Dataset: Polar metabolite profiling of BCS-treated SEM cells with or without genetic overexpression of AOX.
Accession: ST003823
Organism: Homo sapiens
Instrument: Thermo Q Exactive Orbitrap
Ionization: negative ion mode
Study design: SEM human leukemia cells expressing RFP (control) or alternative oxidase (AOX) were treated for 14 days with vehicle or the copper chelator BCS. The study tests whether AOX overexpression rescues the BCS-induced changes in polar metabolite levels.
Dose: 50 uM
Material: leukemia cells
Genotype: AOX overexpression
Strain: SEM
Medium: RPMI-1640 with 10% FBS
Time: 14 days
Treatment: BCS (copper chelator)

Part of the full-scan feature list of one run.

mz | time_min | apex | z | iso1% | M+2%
377.034 | 10.35 | 7.4e4 | - | - | -
399.042 | 10.35 | 7.1e4 | - | - | -
372.971 | 10.35 | 6.6e4 | - | - | -
166.996 | 10.35 | 5.5e4 | - | - | -
364.991 | 10.37 | 5.7e5 | 1 | 16 | -
260.992 | 10.37 | 1.5e5 | - | - | -
602.988 | 10.37 | 1.5e5 | - | - | -
276.987 | 10.37 | 1.0e5 | - | - | -
350.976 | 10.37 | 9.8e4 | - | - | -
586.993 | 10.37 | 7.8e4 | - | - | -
247.031 | 10.37 | 5.6e4 | - | - | -
208.018 | 10.38 | 1.5e5 | - | - | -
193.008 | 10.38 | 6.8e4 | - | - | -
381.005 | 10.38 | 6.8e4 | - | - | -
228.996 | 10.40 | 3.3e5 | 1 | 9 | -
437.019 | 10.40 | 1.7e5 | - | - | -
578.960 | 10.40 | 1.3e5 | - | - | -
415.037 | 10.40 | 7.9e4 | - | - | -
310.988 | 10.40 | 5.8e4 | - | - | -
76.012 | 10.40 | 5.6e4 | - | - | -
197.977 | 10.43 | 1.7e5 | - | - | -
198.060 | 10.43 | 9.5e4 | - | - | -
321.046 | 10.43 | 8.7e4 | - | - | -
459.001 | 10.43 | 7.6e4 | - | - | -
99.045 | 10.43 | 7.4e4 | - | - | -
116.080 | 10.43 | 5.9e4 | - | - | -
153.990 | 10.43 | 5.8e4 | - | - | -
164.035 | 10.43 | 5.5e4 | - | - | -
211.134 | 10.43 | 5.3e4 | - | - | -
96.977 | 10.45 | 1.4e5 | - | - | -
89.024 | 10.48 | 8.6e5 | - | - | -
347.040 | 10.48 | 2.0e5 | - | - | -
140.012 | 10.48 | 1.4e5 | - | - | -
175.032 | 10.48 | 1.3e5 | - | - | -
231.027 | 10.48 | 6.5e4 | - | - | -
198.954 | 10.48 | 6.1e4 | - | - | -
115.076 | 10.50 | 6.9e5 | - | - | -
197.977 | 10.50 | 1.8e5 | - | - | -
278.998 | 10.50 | 6.7e4 | - | - | -
197.007 | 10.50 | 5.1e4 | - | - | -
351.057 | 10.52 | 1.4e5 | - | - | -
259.985 | 10.53 | 1.5e5 | - | - | -
172.958 | 10.53 | 1.2e5 | - | - | -
253.002 | 10.53 | 6.2e4 | - | - | -
125.061 | 10.53 | 6.1e4 | - | - | -
127.004 | 10.55 | 5.6e5 | - | - | -
175.086 | 10.55 | 6.1e4 | - | - | -
112.988 | 10.58 | 4.1e5 | - | - | -
103.004 | 10.58 | 1.9e5 | - | - | -
323.062 | 10.58 | 1.1e5 | - | - | -
219.968 | 10.58 | 9.0e4 | - | - | -
261.109 | 10.58 | 6.9e4 | - | - | -
130.051 | 10.58 | 5.9e4 | - | - | -
113.036 | 10.58 | 5.5e4 | - | - | -
364.991 | 10.60 | 5.0e5 | 1 | 17 | 8
426.937 | 10.60 | 3.1e5 | - | - | -
260.992 | 10.60 | 1.8e5 | - | - | -
359.043 | 10.60 | 1.8e5 | - | - | -
361.023 | 10.60 | 1.0e5 | - | - | -
276.987 | 10.60 | 9.2e4 | - | - | -
229.987 | 10.60 | 8.8e4 | - | - | -
362.995 | 10.60 | 8.0e4 | - | - | -
365.036 | 10.61 | 9.5e5 | 1 | 15 | -
201.004 | 10.61 | 2.8e5 | - | - | -
381.981 | 10.61 | 2.5e5 | - | - | -
349.041 | 10.61 | 1.6e5 | - | - | -
197.999 | 10.61 | 7.7e4 | - | - | -
229.012 | 10.61 | 6.9e4 | - | - | -
86.025 | 10.61 | 6.8e4 | - | - | -
357.027 | 10.61 | 5.9e4 | - | - | -
172.025 | 10.61 | 5.1e4 | - | - | -
333.059 | 10.63 | 4.1e5 | 1 | 13 | -
76.970 | 10.63 | 3.1e5 | - | - | -
283.030 | 10.63 | 2.1e5 | - | - | -
78.959 | 10.63 | 1.5e5 | - | - | -
363.074 | 10.63 | 1.0e5 | - | - | -
174.017 | 10.63 | 7.3e4 | - | - | -
168.984 | 10.63 | 7.0e4 | - | - | -
81.046 | 10.63 | 6.0e4 | - | - | -
259.022 | 10.65 | 3.8e5 | 1 | 10 | -
361.007 | 10.65 | 5.9e4 | - | - | -
201.038 | 10.66 | 3.3e5 | - | - | -
359.120 | 10.66 | 3.0e5 | 1 | 17 | -
138.986 | 10.66 | 2.4e5 | - | - | -
299.015 | 10.66 | 2.4e5 | - | - | -
367.105 | 10.66 | 1.8e5 | - | - | -
568.983 | 10.66 | 1.7e5 | - | - | -
125.024 | 10.66 | 1.4e5 | - | - | -
492.941 | 10.66 | 1.3e5 | - | - | -
397.080 | 10.66 | 1.2e5 | - | - | -
215.033 | 10.66 | 1.1e5 | - | - | -
365.053 | 10.66 | 1.1e5 | - | - | -
177.004 | 10.66 | 9.8e4 | - | - | -
350.976 | 10.66 | 9.7e4 | - | - | -
416.947 | 10.66 | 9.7e4 | - | - | -
179.048 | 10.66 | 9.2e4 | - | - | -
141.019 | 10.66 | 8.6e4 | - | - | -
179.063 | 10.66 | 8.1e4 | - | - | -
198.058 | 10.66 | 7.8e4 | - | - | -
394.068 | 10.66 | 6.2e4 | - | - | -
